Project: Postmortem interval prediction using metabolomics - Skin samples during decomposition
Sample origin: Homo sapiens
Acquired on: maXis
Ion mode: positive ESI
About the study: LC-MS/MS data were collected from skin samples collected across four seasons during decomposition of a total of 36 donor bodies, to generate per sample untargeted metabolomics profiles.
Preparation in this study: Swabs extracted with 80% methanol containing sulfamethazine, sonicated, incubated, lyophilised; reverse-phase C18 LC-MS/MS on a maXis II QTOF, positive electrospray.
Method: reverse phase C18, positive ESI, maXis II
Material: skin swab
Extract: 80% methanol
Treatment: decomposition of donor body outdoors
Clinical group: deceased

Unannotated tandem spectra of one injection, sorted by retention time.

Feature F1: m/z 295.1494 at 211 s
m/z	RA
95.053	11
107.044	13
114.128	13
143.110	14
149.137	14
152.087	14
175.107	25
191.108	14
211.080	14
212.101	17
212.992	15
217.084	13
223.152	12
250.172	12
255.232	11
279.192	16
281.187	14
295.149	100

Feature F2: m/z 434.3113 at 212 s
m/z	RA
156.111	8
163.079	7
174.154	10
192.139	8
204.082	8
229.142	24
230.151	12
233.076	27
243.069	7
247.160	7
320.186	9
320.208	13
321.209	17
354.228	7
404.817	7
416.292	7
432.291	22
434.306	100

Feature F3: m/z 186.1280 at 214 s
m/z	RA
121.062	51
123.121	67
124.125	68
142.164	43
149.133	39
151.112	43
157.109	38
163.092	35
163.113	37
167.103	33
169.069	74
169.123	100
172.787	37
182.134	52

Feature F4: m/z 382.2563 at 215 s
m/z	RA
87.041	39
165.099	42
171.039	38
179.135	42
198.090	37
203.169	34
210.109	38
221.025	35
283.182	42
285.182	34
289.092	46
290.220	100
291.183	46
291.214	35
347.225	37
349.203	41
364.165	61
365.235	44

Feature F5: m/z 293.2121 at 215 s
m/z	RA
109.060	20
121.098	24
149.096	18
151.113	17
155.099	20
157.104	21
173.134	22
183.083	21
191.093	18
235.132	17
239.176	17
247.177	20
271.149	18
275.208	30
276.204	19
277.228	27
281.153	21
293.215	100

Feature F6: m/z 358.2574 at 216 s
m/z	RA
126.112	12
139.114	23
150.127	13
163.076	51
172.060	13
172.136	22
174.128	12
174.148	36
187.079	15
191.018	12
198.153	16
244.158	34
246.153	16
246.173	18
283.147	13
311.184	18
342.267	20
358.256	100

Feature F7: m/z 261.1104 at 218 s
m/z	RA
144.049	100
167.068	96
188.076	74
198.086	85
200.170	54
209.130	78
214.123	47
216.161	47
251.091	54

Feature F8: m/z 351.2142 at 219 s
m/z	RA
163.071	15
168.068	14
208.105	16
211.138	18
212.121	14
219.015	15
223.189	16
251.103	16
251.168	19
266.199	20
277.152	17
287.201	18
301.186	21
303.190	19
327.156	15
349.171	34
349.205	55
351.210	100

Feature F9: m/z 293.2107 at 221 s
m/z	RA
85.067	96
117.072	84
130.089	66
173.132	82
176.104	62
178.131	68
197.107	67
207.108	76
222.166	100
229.202	66
237.126	84
239.182	79
252.169	72
267.197	68
273.124	78
275.196	97
276.197	95
291.165	87

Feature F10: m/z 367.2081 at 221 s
m/z	RA
99.046	7
107.043	7
108.987	8
140.059	7
157.108	8
175.073	10
179.070	8
195.154	8
209.069	7
249.151	10
267.167	8
285.191	8
349.233	9
365.077	16
365.136	100
365.202	28
365.254	9
367.209	25

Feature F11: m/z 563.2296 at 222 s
m/z	RA
201.134	4
230.095	4
249.074	4
249.102	9
250.074	4
250.122	8
263.133	5
277.167	5
319.202	4
337.105	100
337.239	4
338.113	19
351.176	4
365.062	4
365.140	8
368.245	4
397.205	5
561.314	7

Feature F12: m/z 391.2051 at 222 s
m/z	RA
107.086	11
133.100	11
149.064	17
165.086	9
175.076	11
193.009	10
203.087	9
220.130	10
229.134	11
241.063	14
281.115	12
289.157	9
318.213	15
345.250	12
348.238	13
372.135	11
373.183	21
389.247	100

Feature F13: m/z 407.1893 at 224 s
m/z	RA
109.109	49
165.076	64
175.137	49
181.085	61
189.157	60
197.054	68
207.112	91
233.064	60
233.154	52
235.123	50
261.163	64
268.136	66
350.143	53
357.208	66
387.182	53
405.156	49
405.233	91
405.315	100

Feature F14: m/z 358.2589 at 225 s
m/z	RA
105.028	20
128.110	22
153.097	20
154.120	17
155.109	18
163.073	85
163.115	21
172.131	20
186.149	47
226.139	20
231.164	18
244.156	98
245.152	35
339.200	17
340.207	21
340.241	21
356.245	24
358.262	100

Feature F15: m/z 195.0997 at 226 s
m/z	RA
107.086	8
123.106	7
163.034	10
195.098	100

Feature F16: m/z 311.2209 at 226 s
m/z	RA
91.056	21
95.087	31
97.071	18
155.103	23
165.124	30
169.040	19
169.125	38
207.143	25
209.120	30
211.170	100
212.173	27
237.195	21
273.162	22
275.204	38
293.148	19
293.214	86
294.211	36
295.190	33

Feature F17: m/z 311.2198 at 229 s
m/z	RA
109.069	44
111.080	36
123.080	52
127.084	41
137.098	38
151.122	37
173.095	33
209.113	43
211.171	100
275.176	45
275.203	90
276.202	33
291.124	39
293.203	65
294.188	33
294.212	36
309.198	45
309.249	42

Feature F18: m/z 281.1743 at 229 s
m/z	RA
95.083	73
127.108	100
129.105	63
153.121	69
155.107	82
165.061	50
166.062	76
171.064	47
195.107	44
197.107	44
209.113	44
245.081	73
263.165	87
263.242	62
265.164	46
265.195	63
273.082	49
279.199	48

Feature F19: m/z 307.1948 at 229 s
m/z	RA
93.071	99
125.057	73
131.035	87
161.057	77
163.079	88
163.138	71
169.115	88
174.103	83
211.080	71
222.174	74
229.157	83
233.130	97
240.034	75
291.165	69
291.198	100
294.232	84
305.121	96
305.181	95

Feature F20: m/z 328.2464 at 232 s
m/z	RA
97.107	23
100.113	92
142.124	57
172.063	20
173.122	29
191.110	20
196.130	32
209.116	29
211.130	100
214.120	26
214.147	41
291.153	21
292.217	23
293.217	38
295.192	56
310.220	32
311.217	81
312.251	20

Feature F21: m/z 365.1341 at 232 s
m/z	RA
91.059	3
97.061	3
99.042	3
125.051	3
142.047	4
151.028	3
151.100	3
167.104	3
179.109	3
186.154	4
271.083	3
275.194	3
347.216	3
349.188	5
363.158	3
363.215	5
363.259	5
365.135	100

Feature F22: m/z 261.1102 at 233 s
m/z	RA
151.048	88
157.053	90
173.094	94
182.124	73
189.111	92
191.105	94
218.112	88
244.135	100

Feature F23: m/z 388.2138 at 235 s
m/z	RA
97.029	52
102.070	58
104.071	43
123.081	45
137.099	48
149.128	54
202.151	50
229.125	43
233.152	43
244.127	50
251.066	59
351.205	100
355.212	48
368.247	45
369.247	64
373.207	69
386.169	46
386.254	100

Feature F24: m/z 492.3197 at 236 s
m/z	RA
175.104	53
177.102	54
188.088	54
202.128	56
255.039	51
273.029	55
280.157	53
283.140	64
294.259	71
304.196	85
322.142	56
361.163	60
436.229	65
454.240	56
472.266	63
476.251	52
489.254	100
490.276	50

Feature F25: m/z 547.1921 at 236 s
m/z	RA
163.121	5
184.070	6
210.077	4
222.115	6
233.050	5
233.075	14
234.090	4
251.114	4
259.172	4
261.104	4
268.186	5
302.236	4
335.174	5
337.104	100
338.116	31
340.116	4
545.182	4
545.304	4

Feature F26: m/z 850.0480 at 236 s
m/z	RA
125.104	9
181.028	11
197.122	9
247.932	9
331.148	11
375.177	9
393.196	10
414.157	9
427.260	11
465.255	10
524.262	9
533.251	9
563.994	9
675.940	9
675.980	11
807.999	100
809.007	29
850.055	41

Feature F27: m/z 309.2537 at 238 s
m/z	RA
123.083	11
167.105	13
189.110	15
195.108	13
221.180	13
233.159	11
235.147	16
249.120	13
275.175	14
275.205	36
290.195	12
291.169	21
291.193	17
291.244	14
293.210	24
307.173	15
307.242	13
309.250	100

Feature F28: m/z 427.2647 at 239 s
m/z	RA
110.065	3
116.041	3
118.088	5
131.048	3
143.111	4
158.101	3
207.124	4
231.145	3
233.075	3
234.993	3
254.174	4
269.136	3
352.168	3
391.222	3
409.224	7
425.192	3
425.245	15
427.266	100

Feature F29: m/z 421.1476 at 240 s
m/z	RA
180.994	6
210.181	6
211.093	8
229.135	14
231.095	6
233.081	5
237.058	6
248.206	5
269.165	7
307.143	8
311.209	5
367.226	8
404.234	9
419.099	8
419.196	18
419.231	13
419.262	11
421.143	100

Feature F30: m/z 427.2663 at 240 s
m/z	RA
91.052	5
123.089	5
158.112	5
187.135	4
203.117	4
244.121	5
254.121	5
260.173	5
266.086	5
295.198	7
295.232	7
312.116	5
321.160	5
334.166	6
412.297	5
425.199	15
425.251	43
427.269	100

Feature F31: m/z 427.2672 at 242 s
m/z	RA
99.048	33
109.097	20
125.061	17
158.123	19
163.102	19
173.130	20
205.033	18
228.163	19
233.182	19
239.169	26
293.196	19
366.124	17
407.183	19
411.269	18
425.191	17
425.203	23
425.262	64
427.269	100

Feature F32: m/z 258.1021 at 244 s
m/z	RA
105.034	60
106.039	18
122.090	17
144.133	16
160.976	17
163.074	100
163.126	15
163.142	15
164.058	28
164.078	87
184.168	16
197.011	51
215.026	72
216.024	18
239.121	26
240.135	46
241.109	16
241.155	18

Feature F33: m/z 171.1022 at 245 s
m/z	RA
84.084	8
93.034	9
93.070	8
99.048	23
101.023	22
107.057	6
107.081	12
109.088	4
111.048	11
115.041	8
125.072	7
126.096	10
135.085	9
136.081	6
153.071	8
154.092	10
171.105	100

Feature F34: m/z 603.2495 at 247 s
m/z	RA
261.107	33
262.112	6
363.183	4
363.212	3
365.063	7
365.133	100
365.193	5
366.143	20
367.155	3
367.199	8
585.403	3

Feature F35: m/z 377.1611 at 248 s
m/z	RA
97.096	22
99.073	24
105.037	22
149.061	51
157.096	22
163.068	23
165.096	32
173.121	25
179.001	22
232.169	22
255.011	26
258.102	100
281.077	27
295.067	28
295.091	24
296.073	31
313.099	38
375.208	25

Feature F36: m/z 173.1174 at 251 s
m/z	RA
80.054	25
88.002	20
91.102	12
95.090	14
99.084	22
109.075	20
109.101	100
127.114	17
137.062	11
137.095	10
145.080	17
145.154	10
149.942	18
155.111	12
156.111	7
173.120	81

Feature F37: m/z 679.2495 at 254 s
m/z	RA
131.072	5
311.230	5
335.171	7
337.048	6
337.102	69
338.104	23
349.206	8
351.212	57
352.191	5
352.224	9
353.227	11
365.135	100
366.131	17
367.205	6
385.195	5
676.386	5
677.315	5
677.396	7

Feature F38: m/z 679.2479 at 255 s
m/z	RA
236.169	5
247.225	5
337.106	33
338.078	5
338.105	6
349.187	8
351.210	61
352.161	6
352.222	24
353.226	16
365.135	100
366.132	25
367.174	9
367.213	6
385.189	8
421.223	6
677.319	6
677.402	8

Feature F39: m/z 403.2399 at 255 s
m/z	RA
105.072	44
135.088	45
139.117	44
163.062	77
163.083	98
181.117	46
225.150	41
227.120	47
229.139	90
230.155	50
245.113	42
277.208	41
293.210	42
366.227	46
384.245	49
385.247	100
386.238	47
403.236	60

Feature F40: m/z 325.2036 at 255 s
m/z	RA
137.090	34
168.128	34
170.125	37
184.163	33
192.118	33
193.124	33
209.106	33
221.119	33
227.181	41
266.250	52
279.171	35
291.206	35
305.191	36
307.106	33
307.171	67
309.189	34
323.275	34
325.206	100

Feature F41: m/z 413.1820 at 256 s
m/z	RA
109.101	91
125.096	41
139.077	64
143.104	74
149.058	100
175.096	41
180.124	41
189.126	55
203.027	40
203.092	71
223.133	50
235.127	63
378.221	41
394.219	53
395.255	47
397.208	45
411.198	50
411.267	42

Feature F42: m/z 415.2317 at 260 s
m/z	RA
95.067	60
99.080	60
130.104	61
130.128	100
137.099	100
189.109	71
230.209	59
261.118	73
298.174	67
302.203	71
302.231	96
302.247	87
324.226	60
379.251	60
395.228	57
396.264	67
397.254	76
413.302	92

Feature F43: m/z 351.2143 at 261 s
m/z	RA
93.069	10
107.089	9
135.115	8
161.138	8
164.051	9
177.128	8
178.127	8
215.095	8
245.159	8
251.161	8
259.208	15
267.094	9
277.218	13
334.156	8
335.222	9
349.142	8
349.202	55
351.212	100

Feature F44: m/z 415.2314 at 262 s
m/z	RA
97.101	13
119.091	13
125.097	14
130.130	13
139.068	15
154.125	13
189.113	26
209.116	13
227.130	41
228.203	14
230.210	19
285.194	15
295.241	16
297.251	13
311.236	15
379.272	16
396.278	14
415.226	100

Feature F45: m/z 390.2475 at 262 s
m/z	RA
144.103	66
160.986	50
166.988	55
179.091	60
183.098	55
197.031	81
211.130	59
225.076	55
233.080	100
236.138	58
239.092	51
258.187	51
261.167	54
267.202	52
298.184	57
325.140	52
353.246	76
370.271	63

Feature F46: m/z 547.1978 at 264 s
m/z	RA
111.043	5
155.108	5
196.140	5
233.073	16
234.060	6
253.130	5
275.133	4
307.180	5
311.228	5
312.210	5
337.104	100
338.041	6
338.110	32
351.194	5
389.061	4
458.705	4
529.254	7
545.384	5

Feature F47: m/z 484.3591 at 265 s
m/z	RA
97.065	11
175.109	14
176.071	9
261.102	10
276.184	10
289.154	10
291.207	10
291.227	11
294.171	11
295.227	19
303.121	10
323.155	11
338.250	11
340.258	11
466.327	15
482.261	17
482.324	35
484.363	100

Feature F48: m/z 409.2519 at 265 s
m/z	RA
107.081	29
123.062	36
132.989	32
181.082	35
199.137	30
226.182	51
237.193	32
245.107	34
276.143	29
277.202	31
339.242	29
351.019	28
354.190	28
389.193	39
389.255	44
392.211	36
407.155	38
407.247	100

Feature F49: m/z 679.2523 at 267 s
m/z	RA
299.206	3
335.191	6
337.101	43
338.097	5
349.200	14
350.198	4
351.214	38
352.193	8
353.229	12
365.066	5
365.136	100
365.210	5
366.055	4
366.139	19
367.200	4
367.234	5
381.183	4
676.364	5

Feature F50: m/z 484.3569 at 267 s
m/z	RA
172.135	13
184.126	8
200.163	12
240.118	7
260.981	7
293.195	8
295.225	13
296.237	8
320.224	8
336.246	7
338.217	10
354.240	10
356.241	15
466.349	10
481.248	9
482.297	9
482.345	11
484.361	100

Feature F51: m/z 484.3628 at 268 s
m/z	RA
147.115	14
181.136	9
183.077	9
197.107	8
199.071	9
229.074	12
277.223	11
291.226	9
295.221	21
309.159	9
312.258	9
354.273	10
388.216	9
481.255	9
481.329	17
482.295	15
482.360	19
484.360	100

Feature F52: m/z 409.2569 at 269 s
m/z	RA
105.075	42
107.085	29
153.989	24
157.080	24
181.091	25
209.204	26
213.159	26
227.130	37
240.193	69
241.141	25
270.165	37
301.090	34
333.198	26
335.213	28
339.200	32
391.192	42
407.189	100
407.250	44

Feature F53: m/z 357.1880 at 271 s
m/z	RA
111.080	37
125.008	37
125.096	41
158.156	50
163.071	69
173.122	48
189.115	45
212.134	36
229.082	35
241.080	37
242.169	46
293.205	40
316.233	38
339.178	54
342.227	39
355.218	50
355.278	100
355.317	41

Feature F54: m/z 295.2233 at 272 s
m/z	RA
95.046	43
107.090	70
137.094	58
145.089	44
181.122	45
183.136	61
203.067	40
241.203	52
250.164	42
259.178	54
275.196	77
276.200	59
277.185	97
277.211	85
278.196	39
279.236	52
293.160	42
293.203	100

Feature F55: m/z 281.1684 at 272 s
m/z	RA
141.135	67
165.085	72
167.091	65
175.121	77
179.061	67
181.136	70
191.109	85
197.060	69
199.144	65
205.118	67
211.048	78
211.071	81
218.167	85
235.081	64
238.086	77
244.126	69
265.249	100
279.220	100

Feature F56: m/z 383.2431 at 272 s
m/z	RA
126.091	42
168.176	46
171.110	46
196.166	75
224.168	63
240.152	54
253.077	44
263.207	60
271.165	42
275.206	91
285.160	43
291.182	53
292.194	78
319.194	64
367.253	68
381.098	42
381.180	69
381.220	100

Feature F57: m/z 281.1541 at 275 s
m/z	RA
95.088	9
107.048	17
109.028	9
110.115	14
117.070	9
133.063	16
144.086	9
171.110	9
187.110	11
197.061	9
211.041	14
211.069	17
239.073	10
239.104	11
245.140	11
263.217	10
279.189	10
281.157	100

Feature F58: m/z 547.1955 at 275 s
m/z	RA
97.105	7
227.131	7
231.099	7
233.081	24
234.025	7
256.186	6
261.101	7
337.108	100
338.111	13
528.278	6
530.230	6
530.312	7
532.367	9
544.327	11
544.410	10
545.245	7
545.307	13
545.359	10

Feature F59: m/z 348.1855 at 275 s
m/z	RA
81.067	25
92.059	34
135.119	31
171.107	28
177.112	26
179.135	25
201.152	26
230.153	33
237.120	31
276.206	26
285.134	27
293.221	33
332.194	32
333.207	28
334.133	26
346.205	33
346.245	27
348.183	100

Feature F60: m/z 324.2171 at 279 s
m/z	RA
139.108	34
149.059	33
153.093	38
161.103	31
193.056	33
208.128	100
209.115	36
226.142	39
227.145	30
266.264	32
267.040	31
279.156	30
289.177	47
304.194	31
305.260	61
306.204	57
307.189	32
307.210	36

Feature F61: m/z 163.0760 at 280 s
m/z	RA
105.037	69
163.076	100

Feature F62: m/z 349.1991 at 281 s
m/z	RA
113.055	9
151.100	10
169.020	12
183.107	8
200.132	9
210.145	9
221.098	9
236.098	8
241.134	11
256.211	10
259.036	9
287.192	8
313.188	8
317.266	10
332.226	11
333.264	13
347.198	13
349.202	100

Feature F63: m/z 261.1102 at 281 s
m/z	RA
97.984	1
119.094	2
124.032	1
148.081	1
155.098	1
164.077	1
168.083	1
184.072	1
186.113	1
193.120	1
197.110	1
198.119	1
199.159	1
227.135	1
227.163	1
243.203	2
259.189	1
261.110	100

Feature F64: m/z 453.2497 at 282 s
m/z	RA
121.093	16
141.094	17
177.136	15
178.090	18
183.116	18
197.124	21
198.118	23
204.024	16
233.075	64
234.049	18
234.078	18
265.137	35
415.283	16
417.246	17
451.220	19
451.271	43
451.354	26
453.253	100

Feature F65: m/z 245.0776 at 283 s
m/z	RA
95.055	9
100.108	9
135.084	7
146.117	18
162.134	7
167.106	11
178.992	9
186.007	8
191.097	6
229.121	10
233.070	10
245.074	100

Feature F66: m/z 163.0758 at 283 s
m/z	RA
105.036	39
163.076	100

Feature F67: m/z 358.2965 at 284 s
m/z	RA
95.088	11
142.131	10
163.050	15
163.076	32
189.051	8
197.111	8
215.127	12
225.117	11
247.091	9
271.125	9
303.192	8
311.144	9
322.270	9
339.186	11
342.214	9
356.281	15
356.316	13
358.293	100

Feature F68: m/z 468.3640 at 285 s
m/z	RA
107.084	4
111.048	4
135.073	4
158.120	10
172.136	16
173.111	4
189.107	6
197.121	5
261.105	14
317.209	4
326.230	12
449.283	4
453.241	5
465.215	4
466.258	5
466.342	6
466.379	5
468.365	100

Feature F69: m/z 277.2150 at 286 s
m/z	RA
93.070	16
119.088	18
121.104	17
131.090	16
141.093	18
145.104	17
149.024	23
149.136	25
150.141	18
159.116	21
173.140	31
176.119	19
179.116	22
215.015	17
233.126	19
257.194	24
273.141	16
277.213	100

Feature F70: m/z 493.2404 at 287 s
m/z	RA
161.099	5
182.121	5
199.145	5
201.144	5
205.126	5
227.132	5
233.076	8
243.145	5
263.135	5
277.208	10
287.116	5
332.270	5
361.109	5
454.082	6
490.331	7
491.257	7
491.315	10
493.242	100

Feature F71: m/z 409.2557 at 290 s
m/z	RA
105.033	7
149.062	6
150.036	6
164.033	7
181.114	7
209.075	7
249.130	6
254.178	6
327.055	6
341.167	8
353.178	6
391.263	7
393.259	8
407.165	8
407.229	26
407.288	11
407.318	7
409.253	100

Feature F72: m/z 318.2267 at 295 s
m/z	RA
99.071	3
100.042	9
112.039	5
118.051	100
119.049	4
130.052	19
148.062	4
149.058	7
150.058	7
173.111	3
218.142	10
318.224	94

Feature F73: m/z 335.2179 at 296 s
m/z	RA
81.068	9
106.036	7
130.047	10
149.061	11
151.054	8
178.140	8
185.136	9
199.074	7
200.905	9
212.138	7
212.974	7
233.222	9
279.239	14
299.212	7
300.211	8
317.183	9
333.203	92
335.214	100

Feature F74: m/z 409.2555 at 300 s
m/z	RA
99.085	4
135.101	4
169.113	4
195.118	3
233.198	3
243.083	3
257.055	4
261.097	4
274.183	3
285.051	5
293.227	4
295.157	4
354.235	3
369.138	4
375.300	6
393.226	3
407.234	15
409.253	100
